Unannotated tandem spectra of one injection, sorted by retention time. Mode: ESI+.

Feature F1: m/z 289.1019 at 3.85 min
55.0553/9
65.0396/11
72.0819/178
73.0854/19
85.0409/38
86.0445/11
86.0978/65
87.1011/8
93.0714/9
111.0454/9
129.1042/126
130.1076/30
130.1244/24
132.1039/34
157.0996/57
158.1030/16
167.0626/14
189.1264/17
197.0740/10
213.0698/8
218.1003/9
243.0716/8
243.0948/32
261.1055/17
262.0911/11
271.0893/15
272.0737/14
289.1013/999

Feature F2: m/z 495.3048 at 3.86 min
56.0506/35
58.0662/55
70.0662/25
72.0455/13
72.0819/34
84.0821/260
98.0616/18
98.0980/43
100.0772/208
110.0980/31
112.1138/259
113.0727/55
129.1406/43
155.1203/163
171.1522/14
211.0793/31
213.0942/57
225.0942/199
229.2057/16
253.0901/80
271.1002/69
324.1641/16
350.1804/37
421.2197/45
452.2635/43
466.2780/68
478.2760/48
495.3039/999

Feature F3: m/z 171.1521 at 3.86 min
52.9003/28
55.0554/212
69.0341/35
71.9308/39
72.0455/887
72.0818/132
75.9675/33
83.0867/264
89.0723/838
89.9412/88
93.0714/61
97.0546/35
100.1136/45
107.0872/52
111.0821/70
125.0979/40
130.9685/99
135.0815/34
148.9792/136
171.1517/999

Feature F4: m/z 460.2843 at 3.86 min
60.0455/94
72.0818/83
79.0558/30
84.0456/158
86.0977/999
87.0565/90
101.0725/75
128.1090/40
130.0518/408
147.0786/650
173.1311/518
201.1265/249
214.0941/32
260.1646/453
314.2141/64
460.2827/62

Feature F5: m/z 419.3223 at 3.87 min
57.0710/487
70.0662/85
71.0866/999
72.0818/203
85.1025/549
86.0976/183
107.0507/39
127.1502/70
149.0256/979
173.1311/60
201.1264/65
332.7684/41
342.7510/49
387.9949/51

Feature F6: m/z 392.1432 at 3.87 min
70.0663/194
84.0458/50
86.0977/161
91.0557/38
105.0714/37
107.0510/44
116.0723/67
119.0513/44
129.0717/67
131.0517/39
131.0871/55
136.0770/52
157.0667/41
161.0621/983
161.0985/321
167.0834/51
189.0579/97
189.0942/538
193.0342/42
207.1048/781
217.0886/73
221.0653/54
235.1000/999
249.0615/135
279.8057/36
293.0860/66
311.0965/39
329.1088/114

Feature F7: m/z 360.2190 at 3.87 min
55.0553/37
70.0662/999
72.0819/364
84.0457/49
86.0977/114
102.0566/47
116.0724/166
120.0827/275
132.1038/36
201.1265/86
213.1265/209
217.1367/191
229.1216/158
243.1379/48
245.1320/232
281.0846/36

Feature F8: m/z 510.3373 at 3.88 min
70.0662/764
72.0819/355
116.0724/177
171.1518/136
199.1472/106
213.1266/999
312.1965/47

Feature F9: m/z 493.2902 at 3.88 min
70.0662/144
72.0818/37
84.0821/104
86.0978/112
91.0555/101
98.0979/109
100.0772/118
110.0726/27
112.1138/89
113.0724/49
117.0353/71
119.0510/261
120.0589/270
129.1410/50
145.0302/45
146.0393/43
154.0649/27
155.1202/297
193.1656/25
212.1784/61
229.2060/53
251.0743/164
253.0904/45
263.1472/37
265.0899/357
279.1388/68
322.1491/32
493.2889/999

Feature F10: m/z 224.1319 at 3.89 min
58.0662/142
60.0819/72
77.0397/27
79.0554/249
91.0555/182
93.0713/687
95.0506/53
105.0461/31
119.0509/95
121.0667/228
155.9768/31
165.0572/369
177.9595/25
200.9757/37
224.1314/999

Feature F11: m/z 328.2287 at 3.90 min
70.0662/999
72.0819/173
86.0977/39
116.0724/188
169.1360/204
195.1045/44
197.1312/186
215.1429/57
229.1582/49
328.2288/105

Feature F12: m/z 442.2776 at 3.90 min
72.0819/816
84.0820/56
86.0976/48
100.0770/60
107.0508/745
112.1137/51
149.0617/90
205.1366/227
206.1207/994
220.1364/60
276.2112/51
277.1955/64
294.2225/40
425.2506/47
442.2765/999

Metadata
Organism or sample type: Mus musculus
Mass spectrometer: Q Exactive
Dataset: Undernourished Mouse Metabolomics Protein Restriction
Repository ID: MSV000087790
